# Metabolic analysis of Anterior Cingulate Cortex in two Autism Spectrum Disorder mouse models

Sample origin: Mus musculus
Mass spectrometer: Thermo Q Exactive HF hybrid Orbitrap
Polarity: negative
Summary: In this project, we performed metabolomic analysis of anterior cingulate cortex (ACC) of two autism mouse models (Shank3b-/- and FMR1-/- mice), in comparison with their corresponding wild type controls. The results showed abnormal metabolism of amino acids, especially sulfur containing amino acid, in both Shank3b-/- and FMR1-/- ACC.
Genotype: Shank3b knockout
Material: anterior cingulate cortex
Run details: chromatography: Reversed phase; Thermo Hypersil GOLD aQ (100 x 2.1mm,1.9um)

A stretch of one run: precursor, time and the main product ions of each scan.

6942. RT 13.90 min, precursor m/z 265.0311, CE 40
80.9566 8
96.9606 20
131.0145 21
133.0096 100
142.9252 11
180.0422 8
215.1369 10
221.0242 28
247.0215 11
249.0931 8
265.0322 36

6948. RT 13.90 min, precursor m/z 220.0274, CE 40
73.9523 2
87.0065 2
88.0062 5
89.0025 6
117.9288 2
142.9254 3
143.9261 5
144.9246 2
172.9488 2
176.0194 2
202.0170 4
202.8507 2
220.0273 100

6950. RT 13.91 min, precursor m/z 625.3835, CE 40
161.0236 6
210.9550 8
302.2758 14
363.1517 35
381.1605 100
506.2940 8
597.3956 8
625.3768 30

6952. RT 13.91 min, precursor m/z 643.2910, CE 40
78.9593 99
152.9965 100
302.2729 38
302.3060 48
643.2849 96

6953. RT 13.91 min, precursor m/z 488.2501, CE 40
130.0177 22
131.0145 24
183.0135 29
302.2857 38
311.1692 100
312.1725 25
422.2904 14
444.2458 18
488.2520 33

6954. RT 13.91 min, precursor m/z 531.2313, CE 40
208.7717 49
263.0629 40
302.2704 47
302.3069 100
470.4238 43

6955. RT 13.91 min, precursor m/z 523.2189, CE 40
51.5842 31
51.6738 35
51.7077 29
66.1136 32
80.4120 35
116.9284 42
122.8986 32
124.5235 29
137.4270 38
181.3185 38
241.5678 32
505.2066 100

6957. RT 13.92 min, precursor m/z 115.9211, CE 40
99.9261 40
100.9262 1
115.9210 100

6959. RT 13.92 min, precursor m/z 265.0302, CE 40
63.0462 7
96.9602 19
124.9509 7
131.0142 18
133.0097 100
142.9250 7
152.0354 6
163.2025 7
221.0234 26
265.0307 30

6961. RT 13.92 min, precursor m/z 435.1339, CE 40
237.8692 24
294.7583 24
296.1414 23
302.2828 68
435.1331 100

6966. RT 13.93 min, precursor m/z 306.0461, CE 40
130.0177 10
131.0138 17
174.0246 81
175.0213 64
240.9762 8
244.0285 13
262.0374 13
288.0350 100
306.0439 19

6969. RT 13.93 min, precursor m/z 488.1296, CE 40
72.9537 15
95.0403 15
114.0350 16
130.0177 20
131.0140 26
182.1761 15
183.0128 43
242.8307 15
311.1707 100
444.2368 18

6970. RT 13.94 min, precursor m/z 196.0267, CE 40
59.0140 39
101.1371 40
132.0129 95
133.0099 100
176.0202 67
177.0174 39
178.0153 41

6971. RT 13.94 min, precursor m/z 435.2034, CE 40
96.9617 41
127.8980 34
157.9409 40
233.9099 47
236.0150 41
302.2899 84
322.0201 38
435.2031 100

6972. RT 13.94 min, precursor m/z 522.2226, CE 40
114.1098 42
116.9293 44
125.0036 33
178.8927 35
206.9605 39
302.2898 63
340.8212 37
384.1795 36
504.2127 100

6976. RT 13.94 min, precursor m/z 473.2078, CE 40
140.8753 58
167.1485 57
168.9638 62
228.9306 100
255.7657 53
302.2755 65
302.3089 55
318.0012 66
383.1593 62
423.1166 81

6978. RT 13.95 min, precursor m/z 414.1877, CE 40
99.9259 14
100.9262 11
101.9246 9
126.1553 5
128.8335 5
154.9477 21
155.9477 11
168.9633 100
169.9628 44
175.0310 6
186.9743 7
204.7616 5
255.1956 5
296.7213 5
302.2889 13
350.1368 6
414.1867 20

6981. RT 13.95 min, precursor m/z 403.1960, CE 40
76.9701 37
101.0200 12
190.1476 16
303.1819 36
321.1921 100

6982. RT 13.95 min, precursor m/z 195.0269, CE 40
59.0141 54
131.0149 78
132.0132 100
163.1946 42
175.0233 59
176.8948 99
177.0173 47

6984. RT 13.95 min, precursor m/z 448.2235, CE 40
55.5145 50
70.6471 62
74.1939 59
126.3395 55
302.2859 73
426.2789 71
448.2240 100

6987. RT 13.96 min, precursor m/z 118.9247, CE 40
68.9662 1
99.9262 2
101.9243 3
101.9311 1
102.9305 1
118.9247 100

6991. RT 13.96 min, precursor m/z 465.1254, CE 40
76.1087 13
115.9210 57
116.9289 92
130.9447 32
142.9261 14
233.9126 25
251.9225 29
302.2799 29
311.1676 18
421.1189 70
465.1241 100

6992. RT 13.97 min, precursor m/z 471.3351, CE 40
142.9248 8
195.9040 6
208.9770 35
210.9561 18
226.9871 53
270.7216 7
282.2233 100
302.2857 24
302.3188 6
363.1502 11
381.1602 44
436.1296 6
471.3345 59

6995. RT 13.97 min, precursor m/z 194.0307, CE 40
53.3574 67
59.0140 100
63.8390 63
101.1437 58
102.3903 58
114.1809 61
122.8110 58

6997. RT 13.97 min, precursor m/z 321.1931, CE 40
74.9911 4
76.9703 46
93.0018 2
94.9810 9
134.9944 4
136.9735 3
149.0102 2
150.9893 9
152.9687 3
287.1510 6
303.1824 44
304.1844 2
305.1616 7
321.1929 100

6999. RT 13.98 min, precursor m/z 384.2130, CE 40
53.9714 5
59.0141 100
60.0175 14
110.0738 5
202.7913 6
243.2952 5
302.2972 7
324.1976 7

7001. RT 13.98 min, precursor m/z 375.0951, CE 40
99.9264 8
115.9212 100
116.9290 29
131.0142 12
159.8231 4
164.8951 24
176.1300 4
243.9949 5
302.2971 11
345.1528 8
375.0955 14

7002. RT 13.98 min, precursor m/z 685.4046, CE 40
302.2787 37
344.3404 22
363.1483 59
381.1587 100
490.4884 22
555.9421 23
625.3801 64

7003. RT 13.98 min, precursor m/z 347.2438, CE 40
59.0140 37
99.9259 100
146.1116 37
155.8886 36
302.2879 90
329.2496 51

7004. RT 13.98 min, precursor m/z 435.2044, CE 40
96.9607 40
302.2989 67
353.2034 100
435.2048 49
